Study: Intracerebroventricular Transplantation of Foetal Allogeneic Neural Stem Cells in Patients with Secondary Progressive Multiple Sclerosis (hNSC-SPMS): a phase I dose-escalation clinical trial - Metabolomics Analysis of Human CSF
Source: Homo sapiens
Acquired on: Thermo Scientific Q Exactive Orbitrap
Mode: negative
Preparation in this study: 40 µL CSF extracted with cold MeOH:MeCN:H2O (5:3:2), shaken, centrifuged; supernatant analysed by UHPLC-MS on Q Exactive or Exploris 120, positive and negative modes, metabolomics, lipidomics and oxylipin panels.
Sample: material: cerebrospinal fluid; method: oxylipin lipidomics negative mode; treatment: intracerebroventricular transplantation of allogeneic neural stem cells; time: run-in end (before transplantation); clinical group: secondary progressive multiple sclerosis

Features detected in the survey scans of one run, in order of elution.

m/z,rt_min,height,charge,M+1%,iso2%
335.0035,3.94,8.4e4,-,-,-
302.0224,3.94,8.1e4,-,-,-
229.1442,3.94,7.4e4,-,-,-
303.0199,3.94,2.9e4,-,-,-
311.1864,3.94,2.6e4,-,-,-
283.9941,3.94,2.2e4,-,-,-
527.0209,3.94,3.0e5,1,37,28
266.1036,3.94,1.0e5,-,-,-
436.9701,3.94,8.8e4,1,39,-
562.9977,3.94,4.2e4,-,-,-
337.0003,3.94,3.2e4,-,-,-
295.1375,3.94,2.7e4,-,-,-
564.9953,3.94,2.5e4,-,-,-
271.1918,3.95,1.3e5,1,20,-
320.1902,3.95,8.8e4,-,-,-
269.2124,3.97,2.1e5,1,16,-
291.0161,3.97,1.6e5,-,-,-
233.0281,3.97,1.1e5,-,-,-
421.0303,3.97,8.9e4,1,24,17
391.2704,3.97,5.9e4,-,-,-
311.2230,3.97,2.8e4,-,-,-
411.0012,3.97,2.4e4,-,-,-
287.2230,3.98,2.4e4,-,-,-
222.1136,3.98,2.4e4,-,-,-
285.2073,3.99,2.5e5,1,17,-
263.1289,3.99,4.5e4,-,-,-
307.1903,3.99,4.4e4,-,-,-
317.1067,3.99,2.2e4,-,-,-
284.9745,3.99,4.1e4,-,-,-
501.0519,4.01,5.5e4,-,-,-
341.1796,4.01,3.5e4,-,-,-
345.0684,4.01,1.3e5,-,-,-
257.2124,4.01,4.7e4,-,-,-
458.0009,4.02,9.8e4,-,-,-
227.0040,4.02,4.9e4,-,-,-
367.0143,4.02,4.1e4,-,-,-
325.2383,4.02,3.5e4,-,-,-
124.0392,4.02,2.8e4,-,-,-
212.1288,4.02,2.3e4,-,-,-
745.1391,4.02,2.2e4,-,-,-
300.0254,4.02,3.2e5,-,-,-
224.0314,4.02,2.6e5,-,-,-
301.0233,4.02,2.5e5,-,-,-
317.0546,4.02,2.2e5,1,13,-
133.0678,4.02,1.4e5,-,-,-
239.0231,4.02,1.2e5,-,-,-
343.0530,4.02,7.2e4,-,-,-
264.9835,4.02,5.1e4,-,-,-
403.0485,4.02,5.0e4,-,-,-
283.1378,4.02,4.6e4,-,-,-
341.0740,4.02,4.3e4,-,-,-
403.1104,4.02,4.1e4,-,-,-
493.0692,4.02,3.7e4,-,-,-
335.1175,4.02,3.6e4,-,-,-
151.0785,4.02,3.4e4,-,-,-
433.0120,4.02,3.3e4,-,-,-
452.9707,4.02,3.0e4,-,-,-
183.0767,4.02,3.0e4,-,-,-
179.0818,4.02,2.7e4,-,-,-
204.1136,4.02,2.5e4,-,-,-
142.0499,4.02,2.2e4,-,-,-
316.0574,4.03,2.6e5,-,-,-
680.0762,4.03,2.2e5,1,57,45
558.0172,4.03,1.8e5,1,30,15
381.0537,4.03,1.5e5,-,-,-
687.3180,4.03,1.4e5,1,38,-
416.0020,4.03,1.3e5,1,18,-
240.0636,4.03,1.2e5,-,-,-
413.0031,4.03,1.1e5,1,30,36
138.0259,4.03,9.7e4,-,-,-
282.9945,4.03,8.7e4,-,-,-
296.5170,4.03,8.0e4,-,-,-
382.0537,4.03,6.7e4,-,-,-
281.0160,4.03,5.8e4,-,-,-
383.0510,4.03,4.5e4,-,-,-
456.9677,4.03,4.1e4,-,-,-
395.0041,4.03,4.1e4,-,-,-
273.1706,4.03,3.7e4,-,-,-
153.0578,4.03,3.6e4,-,-,-
447.9722,4.03,3.4e4,-,-,-
455.9693,4.03,3.4e4,-,-,-
457.9692,4.03,3.4e4,-,-,-
454.0065,4.03,3.1e4,-,-,-
429.0476,4.03,2.6e4,-,-,-
269.1764,4.03,2.6e4,-,-,-
241.1193,4.03,2.4e4,-,-,-
182.1178,4.03,2.3e4,-,-,-
213.1130,4.03,2.0e4,-,-,-
313.6577,4.03,2.5e5,1,28,13
297.5822,4.03,1.4e5,-,-,-
312.5050,4.03,1.3e5,-,-,-
451.0227,4.03,1.1e5,-,-,-
435.2960,4.03,8.7e4,-,-,-
159.0085,4.03,8.5e4,-,-,-
458.9685,4.03,5.2e4,-,-,-
287.2227,4.03,4.9e4,-,-,-
353.0494,4.03,4.5e4,-,-,-
417.2283,4.03,3.8e4,-,-,-
412.0070,4.03,3.5e4,-,-,-
455.9854,4.03,3.2e4,-,-,-
